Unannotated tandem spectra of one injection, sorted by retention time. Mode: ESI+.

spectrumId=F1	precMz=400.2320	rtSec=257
   Ion m/z   Relative
   163.058        143
   203.093        540
   282.143        148
   283.126        138
   300.158        481
   301.140        226
   318.169        294
   319.151        588
   382.198        999
   383.202        227

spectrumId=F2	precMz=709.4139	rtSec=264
   Ion m/z   Relative
   413.157        349
   431.179        222
   516.262        332
   575.155        568
   613.312        214
   633.192        419
   641.313        999
   642.322        267
   643.320        208
   677.180        762

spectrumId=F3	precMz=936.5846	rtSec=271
   Ion m/z   Relative
   193.040        286
   243.163        352
   355.177        257
   372.190        266
   372.302        252
   454.168        290
   479.284        999
   480.285        414
   666.388        266
   736.342        257

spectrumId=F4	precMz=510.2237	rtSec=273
   Ion m/z   Relative
   159.081        204
   160.114        206
   202.115        160
   220.145        187
   234.094        556
   318.111        249
   359.242        311
   376.245        297
   398.228        999
   399.233        235

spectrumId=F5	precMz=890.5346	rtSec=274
   Ion m/z   Relative
   313.172        510
   439.155        276
   540.227        298
   602.404        356
   782.389        329
   805.429        999
   807.444        585
   854.285        409
   887.437        287
   888.455        383

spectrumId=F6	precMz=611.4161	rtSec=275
   Ion m/z   Relative
   239.094        799
   257.105        779
   275.117        325
   291.193        228
   307.157        602
   323.128        201
   325.169        999
   326.172        208
   343.177        604
   508.293        203

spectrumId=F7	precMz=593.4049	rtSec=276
   Ion m/z   Relative
   121.062         27
   235.130         54
   291.193         25
   307.158         45
   308.159         23
   309.204        999
   310.206        151
   325.168        102
   343.179         48
   507.296         50

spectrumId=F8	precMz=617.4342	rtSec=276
   Ion m/z   Relative
   216.100        127
   237.073        109
   245.112        173
   257.113        300
   313.172        221
   331.135        170
   331.185        999
   332.189        378
   333.188        117
   484.747        112

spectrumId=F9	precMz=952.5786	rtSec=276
   Ion m/z   Relative
   248.932         77
   343.174         88
   580.310        129
   581.319        154
   607.307         83
   624.335         77
   625.311         96
   766.400        999
   766.483         90
   767.394        183

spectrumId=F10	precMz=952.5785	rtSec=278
   Ion m/z   Relative
   325.167         59
   580.304         98
   581.319         69
   624.338         57
   666.378         63
   684.398         61
   766.399        999
   767.403        526
   768.403        120
   838.474         65

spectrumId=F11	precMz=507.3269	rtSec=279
   Ion m/z   Relative
    95.086        527
   183.139        743
   275.121        534
   307.155        619
   308.164        519
   325.171        550
   376.255        519
   398.225        999
   399.226        511
   493.323        651

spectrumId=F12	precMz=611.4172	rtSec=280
   Ion m/z   Relative
   239.095        768
   257.105        836
   258.109        131
   275.117        517
   307.159        461
   308.161        157
   325.168        999
   326.172        119
   343.178        429
   439.235        125

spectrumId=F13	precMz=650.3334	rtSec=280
   Ion m/z   Relative
   220.035        507
   246.034        485
   324.946        455
   331.184        735
   347.075        771
   361.199        764
   363.246        573
   390.143        999
   404.125        566
   544.219        566

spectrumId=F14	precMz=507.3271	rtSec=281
   Ion m/z   Relative
   113.056        471
   193.104        342
   197.155        337
   239.092        365
   307.155        999
   344.182        505
   376.242        466
   397.281        393
   398.233        365
   433.263        399

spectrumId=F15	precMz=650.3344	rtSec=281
   Ion m/z   Relative
   246.040        918
   306.094        663
   331.185        745
   335.211        754
   356.086        781
   363.254        691
   365.238        999
   367.211        763
   519.234        672
   523.189        645

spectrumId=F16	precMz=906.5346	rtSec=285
   Ion m/z   Relative
   257.115        216
   313.171        517
   331.184        999
   332.188        315
   607.310        317
   608.316        197
   609.326        160
   617.397        500
   618.397        437
   621.380        164

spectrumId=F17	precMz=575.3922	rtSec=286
   Ion m/z   Relative
   291.193        999
   292.195        156
   293.204         21
   309.203        115
   310.208         22

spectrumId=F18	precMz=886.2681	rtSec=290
   Ion m/z   Relative
   134.097        166
   313.173        999
   331.183        176
   411.210        170
   599.382        255
   600.401        210
   601.399        165
   790.212        224
   791.230        209
   792.220        289

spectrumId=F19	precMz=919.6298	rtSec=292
   Ion m/z   Relative
   307.159        399
   309.204        479
   313.172        336
   367.172        367
   405.155        479
   501.247        771
   615.349        538
   633.365        999
   639.388        519
   917.494        403

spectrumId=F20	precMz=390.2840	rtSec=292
   Ion m/z   Relative
    54.008        120
   207.097        378
   208.097        195
   235.129        534
   291.194        218
   309.201        604
   310.206        999
   311.204        158
   347.180        170
   359.217        201

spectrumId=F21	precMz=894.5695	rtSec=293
   Ion m/z   Relative
   211.064        364
   229.074        735
   239.091        252
   307.157        729
   325.168        873
   343.176        490
   479.266        325
   611.382        999
   612.388        288
   809.467        236

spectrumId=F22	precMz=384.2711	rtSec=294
   Ion m/z   Relative
   132.063         37
   207.095         78
   211.054         43
   217.066         46
   235.125        111
   286.174         37
   309.204        999
   310.208        101
   325.167         71
   382.225         67

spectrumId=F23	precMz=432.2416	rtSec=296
   Ion m/z   Relative
   171.084        612
   250.237        859
   251.212        612
   252.888        591
   277.173        677
   332.654        623
   339.796        655
   360.134        655
   414.204        999
   429.312        849

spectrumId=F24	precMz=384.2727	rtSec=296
   Ion m/z   Relative
   207.100        211
   235.133        115
   242.914         70
   269.175        100
   285.165         69
   300.193         82
   309.204        999
   325.166         81
   339.217         81
   355.173         69

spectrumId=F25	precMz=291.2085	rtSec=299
   Ion m/z   Relative
   147.112        260
   157.145        238
   175.153        338
   189.159        275
   189.177        435
   211.061        394
   217.076        234
   271.243        999
   272.243        613
   289.246        408

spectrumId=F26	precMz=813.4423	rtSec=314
   Ion m/z   Relative
   148.889        906
   415.211        786
   562.929        746
   647.519        759
   654.267        759
   668.223        826
   697.393        839
   702.413        786
   707.298        759
   811.488        999

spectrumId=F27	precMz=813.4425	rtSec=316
   Ion m/z   Relative
   178.126        787
   313.165        832
   343.184        999
   395.119        817
   472.656        817
   607.338        803
   613.579        878
   707.277        908
   811.447        832
   811.787        999

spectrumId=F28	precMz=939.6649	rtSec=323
   Ion m/z   Relative
   296.999         29
   375.146         28
   468.251         32
   481.304        999
   482.306        401
   483.314        103
   484.309         30
   573.137         28
   762.257         26
   874.485         40

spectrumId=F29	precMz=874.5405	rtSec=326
   Ion m/z   Relative
   481.290        331
   675.078        292
   676.337        361
   693.376        578
   743.436        356
   771.432        292
   778.439        252
   789.441        999
   790.437        984
   791.440        495

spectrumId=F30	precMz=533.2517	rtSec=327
   Ion m/z   Relative
   143.177        156
   197.037        159
   402.217        272
   403.205        151
   413.008        153
   446.188        159
   487.220        254
   503.881        164
   522.855        151
   531.205        999

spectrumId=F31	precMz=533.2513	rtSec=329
   Ion m/z   Relative
   107.080        115
   303.159        155
   348.172        226
   374.175        155
   402.212        592
   418.193        128
   487.213        213
   488.219        144
   489.232        339
   531.204        999

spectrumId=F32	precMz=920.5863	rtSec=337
   Ion m/z   Relative
   358.393        278
   406.368        278
   488.470        278
   531.478        999
   580.559        458
   580.612        497
   761.838        293
   766.817        414
   790.397        366
   877.978        278

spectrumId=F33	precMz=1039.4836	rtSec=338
   Ion m/z   Relative
   487.462         28
   531.478        999
   532.480        328
   533.477        148
   534.481         34

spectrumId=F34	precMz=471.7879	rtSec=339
   Ion m/z   Relative
   154.197         78
   252.767         89
   313.293        117
   343.853         78
   387.346         79
   416.395        123
   447.671         89
   468.993        999
   469.495        662
   469.999        338

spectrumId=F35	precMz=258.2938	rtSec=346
   Ion m/z   Relative
   131.006        281
   133.991        247
   139.051        262
   181.972        228
   200.069        267
   201.931        237
   236.175        291
   247.139        257
   256.266        548
   256.301        999

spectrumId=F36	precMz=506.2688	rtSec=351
   Ion m/z   Relative
   166.036        825
   166.084        715
   183.061        678
   184.045        999
   238.106        669
   314.069        843
   470.268        926
   471.262        696
   472.274        651
   504.298        724

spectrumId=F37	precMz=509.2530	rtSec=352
   Ion m/z   Relative
   168.065        367
   184.043        517
   238.104        999
   470.264        303
   472.264        441
   491.213        404
   506.237        539
   507.242        528
   507.248        307
   507.298        763

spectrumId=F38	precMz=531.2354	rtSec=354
   Ion m/z   Relative
   162.091        115
   323.174         99
   402.224        118
   404.137        156
   429.224        158
   485.195        208
   487.216        265
   488.215        111
   489.211        115
   529.191        999

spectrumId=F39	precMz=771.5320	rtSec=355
   Ion m/z   Relative
   229.090        734
   325.265        749
   398.242        720
   403.306        705
   413.182        822
   434.259        837
   448.125        749
   510.191        778
   531.208        852
   713.424        999

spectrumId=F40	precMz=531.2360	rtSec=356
   Ion m/z   Relative
   346.158        156
   347.115        210
   402.216        191
   414.213        231
   418.190        151
   428.220        200
   429.224        177
   487.218        778
   488.214        187
   529.192        999

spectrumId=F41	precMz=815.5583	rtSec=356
   Ion m/z   Relative
   179.153        674
   243.169        758
   273.107        578
   300.063        590
   354.214        710
   413.207        975
   491.367        867
   615.291        626
   811.550        710
   813.486        999

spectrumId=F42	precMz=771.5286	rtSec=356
   Ion m/z   Relative
   142.076        981
   158.962        853
   176.063        909
   243.169        963
   269.105        836
   314.167        999
   422.196        872
   442.686        836
   641.558        836
   645.354        963

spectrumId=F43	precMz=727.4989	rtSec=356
   Ion m/z   Relative
   121.100        999
   227.172        880
   254.194        779
   309.195        813
   321.147        795
   351.369        779
   483.181        813
   497.189        846
   587.714        829
   676.331        779

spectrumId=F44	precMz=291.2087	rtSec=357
   Ion m/z   Relative
   163.109        574
   207.949        504
   245.790        515
   251.208        692
   273.096        663
   274.104        584
   274.218        712
   277.206        554
   278.075        544
   283.089        999

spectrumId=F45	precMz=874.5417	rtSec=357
   Ion m/z   Relative
    95.047        170
   584.339        202
   676.334        185
   743.431        162
   760.429        162
   766.398        216
   789.440        999
   790.438        892
   791.436        335
   792.370        167

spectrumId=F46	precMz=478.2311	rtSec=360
   Ion m/z   Relative
   202.116        225
   220.072        194
   234.089        343
   316.193        200
   318.109        349
   365.110        203
   398.221        200
   460.193        999
   461.195        267
   462.184        265

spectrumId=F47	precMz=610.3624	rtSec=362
   Ion m/z   Relative
   274.111        303
   289.059        166
   318.099        555
   325.178        177
   410.210        309
   431.185        185
   453.252        999
   454.256        460
   497.244        848
   498.244        314

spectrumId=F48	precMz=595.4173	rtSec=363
   Ion m/z   Relative
   194.137        107
   235.130        829
   236.136         85
   243.121         66
   263.162        112
   264.165         73
   284.098         75
   309.202        999
   310.203        363
   511.378         68

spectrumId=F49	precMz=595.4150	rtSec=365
   Ion m/z   Relative
   205.168        128
   235.131        484
   236.129        100
   243.123        125
   263.154        195
   279.168        102
   309.203        999
   310.206        310
   319.215         97
   509.264         95

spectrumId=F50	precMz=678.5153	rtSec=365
   Ion m/z   Relative
   235.130        999
   263.121        611
   269.114        588
   275.089        688
   390.258        744
   408.213        611
   423.174        766
   453.161        633
   473.085        588
   632.300        711

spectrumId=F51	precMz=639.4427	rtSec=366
   Ion m/z   Relative
   169.080        482
   174.111        508
   219.119        464
   257.106        660
   289.172        526
   305.096        500
   396.092        491
   495.544        491
   509.971        464
   553.297        999

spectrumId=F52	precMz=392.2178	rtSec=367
   Ion m/z   Relative
   126.043        456
   149.025        789
   191.148        561
   263.123        587
   268.175        438
   285.145        517
   303.221        841
   304.224        579
   371.209        999
   372.337        438

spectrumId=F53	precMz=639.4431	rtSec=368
   Ion m/z   Relative
   169.165        926
   196.058        981
   258.109        908
   264.165        945
   375.184        999
   443.142        963
   449.491        945
   477.345        981
   561.773        963
   637.399        963

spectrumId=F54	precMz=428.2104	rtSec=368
   Ion m/z   Relative
   121.105        573
   349.182        521
   351.166        556
   356.233        547
   367.216        669
   394.203        816
   408.227        617
   410.174        678
   411.182        530
   426.228        999

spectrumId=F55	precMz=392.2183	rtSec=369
   Ion m/z   Relative
   116.068        631
   219.174        610
   273.060        402
   274.806        423
   290.244        832
   303.233        999
   332.170        694
   356.215        465
   375.218        583
   390.259        923

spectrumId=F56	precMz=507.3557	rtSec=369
   Ion m/z   Relative
   128.071        999
   200.892        597
   254.001        634
   259.111        719
   290.891        621
   301.174        621
   310.120        695
   437.289        621
   452.250        963
   469.319        682

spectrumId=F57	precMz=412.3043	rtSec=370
   Ion m/z   Relative
   185.081        900
   198.089        646
   235.127        426
   297.204        999
   314.210        334
   326.211        477
   337.235        507
   394.273        532
   395.270        448
   410.174        444

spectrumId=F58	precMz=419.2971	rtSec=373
   Ion m/z   Relative
   126.094        730
   153.063        850
   175.008        775
   190.071        805
   209.078        716
   219.094        999
   293.190        820
   302.190        820
   373.290        745
   385.234        760

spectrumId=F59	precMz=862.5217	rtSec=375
   Ion m/z   Relative
   107.968        397
   265.133        465
   372.694        419
   441.024        488
   497.233        397
   593.268        793
   594.287        999
   709.345        412
   710.328        427
   780.075        442

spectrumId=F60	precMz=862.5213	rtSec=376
   Ion m/z   Relative
   178.081        373
   339.265        393
   593.273        946
   708.332        999
   764.050        379
   771.804        426
   820.489        333
   859.531        446
   860.481        373
   860.960        406

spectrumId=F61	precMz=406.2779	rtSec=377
   Ion m/z   Relative
    91.054        742
   105.060        771
   107.087        999
   132.079        727
   182.039        842
   194.065        842
   253.196        742
   278.221        756
   322.150        813
   351.022        771

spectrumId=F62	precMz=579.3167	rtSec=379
   Ion m/z   Relative
   111.046        530
   234.051        500
   330.118        549
   428.731        520
   432.218        999
   437.699        559
   502.091        579
   561.174        629
   561.276        979
   576.287        520

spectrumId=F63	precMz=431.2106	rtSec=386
   Ion m/z   Relative
   221.082        711
   229.075        835
   349.147        972
   357.860        807
   405.407        739
   407.241        752
   414.012        890
   414.170        739
   419.689        862
   429.324        999

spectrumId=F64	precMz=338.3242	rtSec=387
   Ion m/z   Relative
   141.096        175
   177.124        376
   207.096        999
   208.098        213
   224.201        370
   242.206        301
   258.278        188
   290.059        178
   302.221        178
   336.258        235

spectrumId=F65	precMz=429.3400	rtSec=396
   Ion m/z   Relative
   186.116        674
   226.947        999
   239.179        687
   282.912        687
   289.068        752
   290.928        752
   294.938        973
   321.779        726
   392.185        700
   426.345        687

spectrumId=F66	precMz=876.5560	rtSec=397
   Ion m/z   Relative
   169.100        500
   349.238        601
   455.796        449
   467.228        492
   681.356        688
   682.337        442
   791.467        999
   792.471        673
   793.476        500
   809.434        731

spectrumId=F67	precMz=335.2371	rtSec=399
   Ion m/z   Relative
   151.102        869
   179.150        652
   207.106        999
   213.028        666
   219.873        797
   228.891        681
   258.278        623
   291.172        637
   301.177        884
   308.149        753

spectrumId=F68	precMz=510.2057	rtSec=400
   Ion m/z   Relative
   217.117        578
   219.098        768
   234.086        758
   287.160        715
   290.117        758
   318.116        999
   328.142        673
   398.231        610
   430.204        768
   451.173        610

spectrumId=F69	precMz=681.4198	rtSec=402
   Ion m/z   Relative
   251.125        143
   280.166        141
   381.224         83
   399.201         81
   425.213        999
   426.216        301
   507.291        194
   508.295        106
   665.420         77
   679.400         83

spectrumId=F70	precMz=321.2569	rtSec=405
   Ion m/z   Relative
   137.054        380
   177.126        343
   179.108        392
   205.120        343
   207.097        545
   221.113        368
   249.146        717
   263.159        374
   278.142        398
   319.222        999

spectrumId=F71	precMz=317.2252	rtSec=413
   Ion m/z   Relative
    73.935        251
   109.065        285
   124.009        256
   217.189        439
   219.210        261
   235.207        256
   240.143        265
   281.915        270
   301.675        246
   315.224        999

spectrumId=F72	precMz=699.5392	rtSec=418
   Ion m/z   Relative
   177.126        975
   188.110        630
   220.946        702
   272.125        999
   405.340        666
   408.652        630
   428.670        654
   448.209        904
   524.255        630
   547.264        630

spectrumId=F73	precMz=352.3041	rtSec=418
   Ion m/z   Relative
    98.059        255
   107.085        219
   111.115        296
   115.993        223
   116.068        999
   219.204        210
   273.178        242
   291.200        219
   308.003        255
   329.674        237

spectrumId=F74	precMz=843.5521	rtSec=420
   Ion m/z   Relative
   419.112        825
   429.209        795
   439.233        689
   453.215        989
   469.227        815
   527.212        970
   527.286        679
   559.234        757
   595.310        776
   769.430        999

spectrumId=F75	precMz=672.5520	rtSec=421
   Ion m/z   Relative
   321.240        108
   374.267        999
   375.266        262
   377.239         74
   536.261         65
   537.488         60
   584.259         62
   585.313         76
   611.632         66
   669.325         69

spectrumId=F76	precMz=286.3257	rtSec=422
   Ion m/z   Relative
    75.927        153
   117.995        153
   192.052        163
   245.918        176
   263.160        169
   267.121        156
   268.264        159
   268.295        312
   284.293        420
   284.331        999

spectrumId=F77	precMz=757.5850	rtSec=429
   Ion m/z   Relative
   257.170        351
   309.246        999
   321.242        662
   343.245        473
   559.438        560
   560.393        365
   703.071        365
   704.422        398
   731.711        398
   739.490        412

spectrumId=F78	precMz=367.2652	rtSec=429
   Ion m/z   Relative
   149.142         74
   222.153        176
   235.129         71
   262.105         84
   263.161        999
   264.161        224
   298.108         87
   319.222        266
   320.226        132
   329.219         75

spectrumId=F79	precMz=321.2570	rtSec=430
   Ion m/z   Relative
   107.085        169
   128.055        190
   135.065        166
   199.128        217
   204.101        166
   214.921        173
   239.195        190
   248.157        169
   319.144        179
   319.221        999

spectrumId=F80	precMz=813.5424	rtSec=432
   Ion m/z   Relative
   185.043        601
   301.094        999
   373.112        725
   385.179        587
   453.211        725
   457.200        797
   502.249        575
   641.346        751
   665.350        679
   810.509        692

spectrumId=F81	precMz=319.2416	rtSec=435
   Ion m/z   Relative
   162.873        122
   177.052        119
   190.932        146
   216.072        119
   260.166        139
   260.189        136
   297.737        132
   299.240        119
   306.691        129
   317.207        999

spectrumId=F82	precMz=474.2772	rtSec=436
   Ion m/z   Relative
   185.135         69
   303.107         94
   316.209        109
   337.237        137
   402.295         99
   438.274        999
   439.278        262
   440.169         68
   440.273        380
   441.276         82

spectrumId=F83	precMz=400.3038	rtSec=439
   Ion m/z   Relative
   105.068        662
   235.123        640
   283.257        640
   289.090        705
   303.112        999
   309.713        695
   314.131        803
   325.170        640
   353.200        771
   389.686        673

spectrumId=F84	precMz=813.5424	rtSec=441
   Ion m/z   Relative
   337.231        175
   425.176        263
   443.185        248
   553.264        197
   637.317        999
   693.377        216
   711.391        460
   712.405        227
   739.428        203
   740.415        167

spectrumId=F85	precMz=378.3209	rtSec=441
   Ion m/z   Relative
    89.875        228
   135.081        274
   166.124        937
   167.127        249
   184.131        999
   195.178        348
   207.166        240
   251.206        522
   346.665        274
   360.291        336

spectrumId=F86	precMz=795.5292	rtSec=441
   Ion m/z   Relative
   167.105        634
   301.085        596
   301.108        842
   315.092        611
   443.199        611
   453.192        589
   581.289        999
   693.376        694
   695.389        776
   721.418        671

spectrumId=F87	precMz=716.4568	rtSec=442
   Ion m/z   Relative
   202.120         66
   257.106         67
   301.179        141
   319.225         88
   337.238         67
   400.280        999
   401.220         59
   401.284        296
   402.292         84
   560.844         62

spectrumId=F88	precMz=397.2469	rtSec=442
   Ion m/z   Relative
   224.136        140
   311.164        161
   313.131        145
   317.785        143
   319.223        999
   320.227        214
   325.176        210
   356.187        258
   356.687        200
   395.282        166

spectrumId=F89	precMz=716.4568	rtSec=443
   Ion m/z   Relative
   194.931         71
   283.168         98
   287.163         74
   288.927         88
   301.181        140
   400.283        999
   401.286        287
   419.220         71
   464.212         83
   713.478         90

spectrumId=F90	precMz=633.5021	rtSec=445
   Ion m/z   Relative
    97.031         28
   235.129         29
   263.128         28
   319.224        999
   320.227        185
   321.232         70
   337.231        115
   338.225         48
   477.176         24
   610.403         26

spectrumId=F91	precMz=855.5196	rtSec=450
   Ion m/z   Relative
   244.169         67
   265.137         96
   396.237         73
   409.153         73
   411.210         72
   439.231        999
   440.232        161
   441.212         83
   681.389        142
   853.489         89

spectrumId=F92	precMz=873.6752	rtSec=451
   Ion m/z   Relative
   112.985        734
   164.068        812
   226.949        827
   274.064        937
   413.231        905
   448.222        843
   472.310        765
   522.860        812
   695.674        702
   871.440        999

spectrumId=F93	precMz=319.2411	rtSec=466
   Ion m/z   Relative
   149.019        869
   167.032        814
   169.165        814
   177.056        758
   203.260        814
   287.139        999
   295.238        795
   298.108        851
   306.036        814
   317.187        925

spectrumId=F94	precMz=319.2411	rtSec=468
   Ion m/z   Relative
   121.030        516
   149.022        561
   177.053        999
   204.960        483
   218.227        516
   230.928        618
   240.995        584
   268.876        584
   289.152        505
   307.200        550

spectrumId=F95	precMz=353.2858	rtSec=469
   Ion m/z   Relative
   110.040        500
   123.046        456
   124.042        447
   182.122        447
   194.124        815
   251.157        491
   277.140        482
   338.334        649
   351.189        850
   351.254        999

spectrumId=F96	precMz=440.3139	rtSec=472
   Ion m/z   Relative
   181.047        552
   225.218        422
   229.156        430
   293.756        447
   310.978        487
   325.276        569
   341.229        398
   404.312        999
   411.053        414
   418.277        447

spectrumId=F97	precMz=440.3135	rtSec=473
   Ion m/z   Relative
   111.124        265
   282.138        240
   397.392        240
   399.737        229
   404.312        999
   405.313        592
   418.206        240
   426.266        372
   426.957        270
   438.512        245

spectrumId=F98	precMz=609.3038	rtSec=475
   Ion m/z   Relative
   475.207        632
   476.218        611
   499.214        611
   504.262        999
   522.254        775
   530.308        683
   531.243        642
   549.263        999
   581.269        632
   606.406        907

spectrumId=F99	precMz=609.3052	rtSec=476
   Ion m/z   Relative
   476.220        436
   477.224        510
   479.235        441
   503.253        685
   516.237        414
   531.245        680
   550.254        999
   551.252        468
   559.236        733
   591.258        765

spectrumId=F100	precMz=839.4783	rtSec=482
   Ion m/z   Relative
   202.126        363
   203.124        306
   287.161        462
   319.110        410
   384.213        377
   398.230        999
   441.263        316
   464.187        297
   466.196        316
   837.477        419

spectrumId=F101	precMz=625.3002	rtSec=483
   Ion m/z   Relative
   356.183        504
   451.209        822
   452.208        822
   475.242        601
   503.228        539
   521.242        663
   523.232        628
   538.245        645
   539.265        999
   622.866        557

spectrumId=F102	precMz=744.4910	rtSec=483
   Ion m/z   Relative
   368.186        370
   385.213        356
   398.238        459
   447.211        438
   448.215        999
   449.210        411
   482.721        376
   549.490        438
   566.319        370
   614.820        356

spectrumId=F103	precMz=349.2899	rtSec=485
   Ion m/z   Relative
   152.079        514
   192.245        542
   242.167        999
   248.128        642
   272.300        656
   302.124        514
   334.231        556
   335.284        799
   347.189        600
   347.252        585

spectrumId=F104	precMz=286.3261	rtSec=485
   Ion m/z   Relative
   151.146        440
   204.889        488
   207.014        488
   220.929        999
   225.184        428
   243.235        452
   255.143        547
   255.923        440
   261.242        547
   284.289        523

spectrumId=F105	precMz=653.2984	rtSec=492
   Ion m/z   Relative
    71.086        257
   242.927        247
   264.864        286
   359.175        267
   491.238        378
   507.207        247
   549.309        267
   566.255        999
   567.260        451
   650.915        408

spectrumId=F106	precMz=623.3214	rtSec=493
   Ion m/z   Relative
   226.954        825
   293.142        674
   448.251        592
   476.243        592
   478.241        604
   485.225        651
   503.252        999
   504.243        685
   551.263        685
   587.588        778

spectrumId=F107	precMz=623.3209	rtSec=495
   Ion m/z   Relative
   516.239        481
   531.239        924
   532.238        674
   533.265        598
   550.253        943
   551.268        617
   552.263        476
   559.240        419
   605.271        999
   621.388        433

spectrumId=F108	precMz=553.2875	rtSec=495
   Ion m/z   Relative
   142.931        999
   158.962        923
   226.956        886
   296.278        830
   325.114        943
   433.313        886
   518.024        886
   519.743        905
   545.397        961
   545.513        905

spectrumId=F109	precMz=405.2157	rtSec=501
   Ion m/z   Relative
   283.182         48
   315.210         86
   317.205         38
   347.234         65
   353.185         32
   369.215        999
   370.074         43
   370.216        184
   371.213        234
   372.213        121

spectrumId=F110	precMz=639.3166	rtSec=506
   Ion m/z   Relative
   339.305        503
   452.225        614
   503.244        503
   521.249        764
   525.188        529
   538.260        999
   549.253        575
   566.248        496
   637.304        647
   637.435        536

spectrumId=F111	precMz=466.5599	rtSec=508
   Ion m/z   Relative
   173.841        884
   208.989        961
   242.279        999
   243.182        980
   254.099        865
   277.090        942
   298.871        826
   327.185        865
   412.253        961
   418.353        845

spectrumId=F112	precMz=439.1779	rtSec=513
   Ion m/z   Relative
   317.139         96
   349.168        180
   350.172         94
   367.200        125
   369.198        107
   373.264        228
   389.159        152
   403.175        999
   404.175        185
   405.173        526

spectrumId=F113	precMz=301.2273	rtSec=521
   Ion m/z   Relative
    55.957         98
    82.026        118
   192.212        100
   207.060        109
   257.246        222
   258.251        999
   258.285        116
   273.139        105
   275.251        103
   276.262        142

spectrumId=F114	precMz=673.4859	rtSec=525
   Ion m/z   Relative
   159.077        762
   183.133        856
   259.146        746
   362.158        730
   393.250        999
   399.280        746
   418.353        762
   614.871        746
   635.377        888
   671.908        746

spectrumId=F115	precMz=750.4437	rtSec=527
   Ion m/z   Relative
   110.102        108
   301.219         94
   375.165         92
   528.945         96
   709.378        999
   710.383        323
   711.381        604
   712.367        173
   712.453        146
   713.380         96

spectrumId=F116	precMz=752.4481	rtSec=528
   Ion m/z   Relative
   266.061        112
   380.217        112
   579.707        112
   709.378        999
   709.582        135
   710.387        309
   711.388        743
   712.390        338
   750.407        220
   750.493        155

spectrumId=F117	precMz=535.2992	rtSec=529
   Ion m/z   Relative
   222.110        539
   240.186        521
   276.223        539
   301.260        469
   436.255        739
   447.223        478
   448.218        999
   507.265        817
   511.142        834
   533.455        956

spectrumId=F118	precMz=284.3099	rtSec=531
   Ion m/z   Relative
    85.093        921
    92.948        901
   102.086        999
   151.144        803
   166.803        882
   196.823        823
   238.896        921
   247.249        764
   265.260        862
   268.292        803

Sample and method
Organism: Cyanobacteria
Mass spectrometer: maXis
Preparation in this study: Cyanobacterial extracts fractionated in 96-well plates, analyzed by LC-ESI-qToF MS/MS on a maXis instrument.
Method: LC-ESI-qToF MS/MS, maXis
Title: Cyanobacteria
Accession: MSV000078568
